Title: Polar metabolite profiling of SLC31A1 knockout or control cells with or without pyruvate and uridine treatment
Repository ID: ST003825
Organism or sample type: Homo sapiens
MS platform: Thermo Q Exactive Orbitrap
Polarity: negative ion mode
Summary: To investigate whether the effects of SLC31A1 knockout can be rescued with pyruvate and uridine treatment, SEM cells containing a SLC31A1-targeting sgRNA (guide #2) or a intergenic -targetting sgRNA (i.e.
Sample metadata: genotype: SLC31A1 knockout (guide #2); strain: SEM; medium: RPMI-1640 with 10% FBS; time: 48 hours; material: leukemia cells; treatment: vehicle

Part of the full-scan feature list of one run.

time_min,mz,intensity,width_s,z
13.93,169.014,1.7e5,19,-
13.96,80.965,6.8e5,22,-
14.09,214.000,5.0e5,108,-
14.09,254.982,2.0e5,13,1
14.11,195.087,2.2e5,26,-
14.11,178.060,1.1e5,25,-
14.14,183.113,7.5e5,22,-
14.14,131.083,5.9e5,22,1
14.14,116.929,2.7e5,73,-
14.14,138.094,1.5e5,25,-
14.16,445.063,1.0e5,17,1
14.19,205.095,8.0e4,23,-
14.24,112.988,1.7e5,8,-
14.27,80.965,6.6e5,37,-
14.27,105.019,6.6e5,25,-
14.31,417.068,1.4e5,86,-
14.42,194.906,2.7e5,93,-
14.42,112.988,1.6e5,12,-
14.42,381.970,8.0e4,20,-
14.50,507.064,1.0e5,42,1
14.53,373.042,1.2e5,14,1
14.53,384.004,1.1e5,14,1
14.55,254.982,9.1e4,15,-
14.60,213.982,4.5e5,31,1
14.60,112.988,1.7e5,6,-
14.63,105.019,5.8e5,12,-
14.63,366.971,1.4e5,23,1
14.63,322.981,1.2e5,23,-
14.65,432.943,8.7e4,18,-
14.66,99.009,5.3e5,64,-
14.66,168.984,1.1e5,22,-
14.68,167.976,9.2e4,17,-
14.71,444.948,1.2e5,20,-
14.73,378.989,1.6e5,17,1
14.73,80.965,6.2e5,9,-
14.73,117.019,4.3e5,8,-
14.76,238.892,8.5e4,20,-
14.78,105.019,5.9e5,6,-
14.81,123.999,2.8e5,62,-
14.81,275.041,1.4e5,14,1
14.89,105.019,5.6e5,9,-
14.97,117.019,4.1e5,14,-
15.01,503.049,9.5e4,14,-
15.04,105.019,5.8e5,6,-
15.06,382.966,1.0e5,29,-
15.07,141.002,1.5e5,17,-
15.12,105.019,5.5e5,6,-
15.12,335.008,1.9e5,20,1
15.12,228.999,1.3e5,15,-
15.15,111.009,5.0e5,8,-
15.17,479.069,1.1e5,36,-
15.28,258.921,1.8e5,200,-
15.30,105.019,5.7e5,9,-
15.30,117.019,4.0e5,17,-
15.30,112.988,1.4e5,9,-
15.48,406.903,1.3e5,164,-
15.48,298.914,8.1e4,96,-
15.51,363.978,2.7e5,19,-
15.56,80.965,6.2e5,61,-
15.59,105.019,5.3e5,6,-
15.59,111.009,4.8e5,16,-
15.69,112.988,1.4e5,6,-
15.72,105.019,6.0e5,8,1
15.72,381.988,1.1e5,17,-
15.74,362.994,1.3e5,4,1
15.74,257.981,9.6e4,3,-
15.82,105.019,5.3e5,6,-
15.82,99.009,4.0e5,9,-
15.85,362.994,1.9e5,3,1
15.85,275.013,1.7e5,3,1
15.85,257.982,1.0e5,3,-
15.90,154.948,2.9e5,224,-
15.95,172.958,7.1e5,227,-
15.95,166.055,9.7e4,333,-
15.97,105.019,5.6e5,8,-
15.97,232.925,1.2e5,88,-
16.03,112.988,1.5e5,9,-
16.03,533.059,8.9e4,17,1
16.08,99.009,4.0e5,8,-
16.13,105.019,5.7e5,9,-
16.21,111.009,4.4e5,5,-
16.23,275.013,5.4e5,3,1
16.23,362.993,5.0e5,3,1
16.23,99.009,4.5e5,11,-
16.23,257.982,4.5e5,3,-
16.23,117.019,4.0e5,6,-
16.23,123.999,2.4e5,6,-
16.23,426.938,1.8e5,3,-
16.23,333.019,1.6e5,3,-
16.23,228.013,9.2e4,4,-
16.26,121.030,2.9e5,14,-
16.26,112.988,1.4e5,16,-
16.29,80.965,6.4e5,154,-
16.31,105.019,5.9e5,6,-
16.31,117.019,4.4e5,8,-
16.31,173.958,8.0e4,200,-
16.36,257.982,8.3e4,3,-
16.47,117.019,3.8e5,11,-
16.51,250.948,1.3e5,179,-
16.52,121.030,2.7e5,25,1
16.54,314.886,9.1e4,127,-
16.60,99.009,4.1e5,6,-
16.60,328.926,1.8e5,188,1
16.65,275.013,2.4e5,3,1
16.65,362.994,2.4e5,3,1
16.65,257.982,2.1e5,3,-
16.65,426.938,1.0e5,3,-
16.65,333.019,7.6e4,3,-
16.67,147.030,6.2e5,100,-
16.67,99.009,3.7e5,8,-
16.70,111.009,4.4e5,11,-
16.70,148.994,9.7e4,79,-
16.78,362.994,1.5e5,3,-
16.78,257.982,1.2e5,3,-
16.78,426.937,7.6e4,3,-
16.80,111.009,4.2e5,11,-
16.80,117.019,3.9e5,8,-
16.83,112.988,1.3e5,5,-
16.88,123.999,2.3e5,11,-
16.88,154.960,9.2e4,165,-
16.91,122.968,1.6e5,110,-
16.91,362.993,1.6e5,3,-
16.91,257.982,1.1e5,3,-
16.93,117.019,4.0e5,14,-
16.93,91.022,2.7e5,14,-
16.96,111.009,4.4e5,8,-
16.96,101.024,2.5e5,44,-
16.96,112.988,1.2e5,9,-
17.06,112.988,1.3e5,8,-
17.09,99.009,4.2e5,16,-
17.11,135.030,1.3e6,31,-
17.11,105.019,5.5e5,9,-
17.22,112.988,1.3e5,6,-
17.22,204.914,7.8e4,92,-
17.24,365.993,1.5e5,24,1
17.24,111.009,4.5e5,9,-
17.24,117.019,4.2e5,16,-
17.24,121.030,3.0e5,175,-
17.24,101.024,2.5e5,53,-
17.24,254.919,8.6e4,94,-
17.30,112.988,1.3e5,9,-
17.35,94.993,2.9e5,129,-
17.37,111.009,4.2e5,6,-
17.40,172.971,1.1e5,163,-
17.40,180.958,8.9e4,152,-
17.43,123.999,2.8e5,44,1
17.47,244.906,1.0e5,36,-
17.50,350.871,8.1e4,10,-
17.58,105.019,5.7e5,32,-
17.58,99.009,4.2e5,122,-
17.61,117.019,4.6e5,111,-
17.63,111.009,4.6e5,72,-
17.63,754.423,8.5e4,6,-
17.66,127.004,3.8e5,9,-
17.66,171.103,9.3e4,347,-
17.68,767.752,1.3e5,6,-
17.68,120.972,1.2e5,44,-
17.71,228.941,2.7e5,6,-
17.71,103.028,1.0e5,9,-
17.71,200.958,1.0e5,13,-
17.71,79.865,9.4e4,6,-
17.71,803.074,8.4e4,6,-
17.71,789.743,8.0e4,11,-
17.73,122.963,1.9e5,9,-
17.73,122.972,1.5e5,7,-
17.75,180.926,5.1e5,25,-
17.75,163.014,2.1e5,12,-
17.75,91.638,1.7e5,18,-
17.75,394.853,1.2e5,19,-
17.75,401.084,1.0e5,6,-
17.75,123.003,1.0e5,12,-
17.75,154.948,9.3e4,7,-
17.75,100.002,9.3e4,6,-
17.75,655.293,9.1e4,7,-
17.77,294.876,1.3e5,7,-
17.78,226.018,1.6e6,78,-
17.78,286.891,4.9e5,18,-
17.78,352.863,4.2e5,18,-
17.78,392.855,3.0e5,19,-
17.78,138.999,2.0e5,32,-
17.78,182.923,1.9e5,26,-
17.78,580.814,1.8e5,19,-
17.78,112.988,1.8e5,13,-
17.78,79.865,1.7e5,7,-
17.78,749.767,1.5e5,6,-
17.78,140.934,1.5e5,15,-
17.78,199.171,1.2e5,9,-
17.78,356.886,8.7e4,6,-
17.78,70.313,8.6e4,7,-
17.78,103.412,8.0e4,10,-
17.80,387.879,1.1e5,9,-
17.80,147.963,4.0e5,29,-
17.80,99.006,3.5e5,19,-
17.80,168.962,2.2e5,28,-
17.80,315.402,2.0e5,23,-
17.80,248.895,1.5e5,20,-
17.80,188.956,1.3e5,12,-
17.80,354.860,1.3e5,19,-
17.80,229.022,1.2e5,15,-
17.80,478.858,9.9e4,29,-
